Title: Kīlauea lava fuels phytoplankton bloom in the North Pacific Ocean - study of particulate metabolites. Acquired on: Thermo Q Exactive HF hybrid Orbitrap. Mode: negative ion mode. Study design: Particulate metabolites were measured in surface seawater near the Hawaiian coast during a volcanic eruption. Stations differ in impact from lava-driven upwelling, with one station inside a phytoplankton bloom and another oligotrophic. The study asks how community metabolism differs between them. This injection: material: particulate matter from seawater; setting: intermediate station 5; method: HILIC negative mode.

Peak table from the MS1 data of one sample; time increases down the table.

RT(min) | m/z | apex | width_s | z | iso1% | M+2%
1.67 | 216.0751 | 8.0e4 | 6 | - | - | -
1.68 | 213.1494 | 3.3e5 | 7 | - | - | -
1.68 | 253.1447 | 2.9e5 | 6 | - | - | -
1.68 | 187.1334 | 2.2e5 | 7 | - | - | -
1.68 | 209.1544 | 2.0e5 | 6 | - | - | -
1.68 | 285.2075 | 1.8e5 | 6 | - | - | -
1.68 | 311.1868 | 1.5e5 | 4 | - | - | -
1.68 | 169.1226 | 1.2e5 | 15 | - | - | -
1.68 | 117.0910 | 9.5e4 | 16 | - | - | -
1.68 | 181.1228 | 9.3e4 | 7 | - | - | -
1.68 | 138.0188 | 9.0e4 | 19 | - | - | -
1.68 | 255.1604 | 8.4e4 | 6 | - | - | -
1.70 | 243.1966 | 2.2e5 | 8 | - | - | -
1.70 | 209.0947 | 1.8e5 | 5 | - | - | -
1.72 | 60.9669 | 1.2e5 | 17 | - | - | -
1.72 | 211.1335 | 1.2e5 | 8 | - | - | -
1.72 | 360.1557 | 1.2e5 | 5 | - | - | -
1.72 | 72.9919 | 7.1e4 | 10 | - | - | -
1.73 | 61.0016 | 3.0e5 | 8 | - | - | -
1.73 | 169.0863 | 1.1e5 | 6 | - | - | -
1.73 | 327.2180 | 1.0e5 | 11 | - | - | -
1.73 | 277.1448 | 9.5e4 | 9 | - | - | -
1.73 | 61.0361 | 8.9e4 | 11 | - | - | -
1.73 | 333.1245 | 7.4e4 | 4 | - | - | -
1.75 | 61.0169 | 2.3e5 | 9 | - | - | -
1.75 | 194.0432 | 1.8e5 | 6 | - | - | -
1.75 | 165.0401 | 1.7e5 | 6 | - | - | -
1.75 | 229.1806 | 8.2e4 | 4 | - | - | -
1.75 | 391.2130 | 5.8e4 | 8 | - | - | -
1.76 | 123.9010 | 2.2e5 | 24 | - | - | -
1.76 | 329.2338 | 1.9e5 | 8 | - | - | -
1.76 | 227.7199 | 1.4e5 | 27 | - | - | -
1.76 | 61.0099 | 1.1e5 | 18 | - | - | -
1.76 | 275.9414 | 1.0e5 | 6 | - | - | -
1.76 | 148.1124 | 8.4e4 | 24 | - | - | -
1.78 | 177.0915 | 3.4e5 | 6 | - | - | -
1.78 | 60.8695 | 2.9e5 | 7 | - | - | -
1.78 | 199.1335 | 1.4e5 | 7 | - | - | -
1.78 | 221.0819 | 9.8e4 | 5 | - | - | -
1.78 | 125.8988 | 8.5e4 | 24 | - | - | -
1.79 | 168.0494 | 2.5e5 | 497 | - | - | -
1.79 | 197.1178 | 1.1e5 | 10 | - | - | -
1.79 | 215.0533 | 8.6e4 | 5 | - | - | -
1.79 | 221.9688 | 7.8e4 | 4 | - | - | -
1.79 | 156.9433 | 7.5e4 | 19 | - | - | -
1.81 | 61.0269 | 2.0e5 | 13 | - | - | -
1.81 | 84.0079 | 8.8e4 | 29 | - | - | -
1.81 | 115.0390 | 7.2e4 | 25 | - | - | -
1.81 | 196.9029 | 7.1e4 | 16 | - | - | -
1.83 | 89.0416 | 2.3e5 | 8 | - | - | -
1.84 | 227.1287 | 8.7e4 | 10 | - | - | -
1.86 | 159.1019 | 2.5e5 | 5 | - | - | -
1.86 | 213.0225 | 1.6e5 | 4 | - | - | -
1.86 | 394.9461 | 1.3e5 | 5 | - | - | -
1.86 | 60.9740 | 1.3e5 | 39 | - | - | -
1.86 | 305.0823 | 1.2e5 | 8 | - | - | -
1.86 | 183.1022 | 1.1e5 | 20 | - | - | -
1.86 | 141.0911 | 1.0e5 | 8 | - | - | -
1.86 | 257.1759 | 9.4e4 | 12 | - | - | -
1.87 | 239.1129 | 6.7e4 | 7 | - | - | -
1.89 | 157.0115 | 7.3e4 | 9 | - | - | -
1.91 | 60.9748 | 1.0e5 | 40 | - | - | -
1.92 | 185.1177 | 1.5e5 | 12 | - | - | -
1.92 | 111.0440 | 1.4e5 | 7 | - | - | -
1.92 | 165.0186 | 1.2e5 | 10 | - | - | -
1.92 | 168.1023 | 1.1e5 | 4 | - | - | -
1.92 | 243.1717 | 8.7e4 | 9 | - | - | -
1.94 | 180.8395 | 1.2e5 | 4 | - | - | -
1.94 | 222.7911 | 8.4e4 | 4 | - | - | -
1.94 | 392.8463 | 7.8e4 | 4 | - | - | -
1.94 | 151.0393 | 7.5e4 | 18 | - | - | -
1.95 | 160.9107 | 2.7e5 | 6 | - | - | -
1.95 | 158.9110 | 2.5e5 | 6 | - | - | -
1.95 | 60.9667 | 1.9e5 | 9 | - | - | -
1.95 | 176.8427 | 1.6e5 | 4 | - | - | -
1.95 | 178.8426 | 1.4e5 | 4 | - | - | -
1.95 | 72.9919 | 8.9e4 | 6 | - | - | -
1.97 | 201.1491 | 1.8e5 | 5 | - | - | -
1.97 | 562.8745 | 9.2e4 | 21 | - | - | -
1.97 | 152.0345 | 7.7e4 | 4 | - | - | -
1.99 | 268.0715 | 8.9e4 | 11 | - | - | -
1.99 | 117.0184 | 5.6e4 | 5 | - | - | -
2.00 | 175.0969 | 1.7e5 | 6 | - | - | -
2.00 | 117.0910 | 7.6e4 | 13 | - | - | -
2.02 | 127.0754 | 8.3e4 | 10 | - | - | -
2.02 | 238.1086 | 7.7e4 | 25 | - | - | -
2.03 | 145.0861 | 3.2e5 | 6 | - | - | -
2.03 | 112.9845 | 1.7e5 | 5 | - | - | -
2.03 | 60.9725 | 1.1e5 | 9 | - | - | -
2.03 | 60.9791 | 9.8e4 | 15 | - | - | -
2.05 | 109.0397 | 3.5e5 | 5 | - | - | -
2.05 | 61.0270 | 1.7e5 | 16 | - | - | -
2.05 | 61.0103 | 1.3e5 | 9 | - | - | -
2.05 | 149.0760 | 1.2e5 | 6 | - | - | -
2.05 | 98.0236 | 1.0e5 | 32 | - | - | -
2.05 | 233.1545 | 6.3e4 | 8 | - | - | -
2.06 | 129.0547 | 1.8e5 | 14 | - | - | -
2.06 | 338.9098 | 6.9e4 | 10 | - | - | -
2.08 | 196.0104 | 1.9e5 | 5 | - | - | -
2.08 | 60.9567 | 1.7e5 | 10 | - | - | -
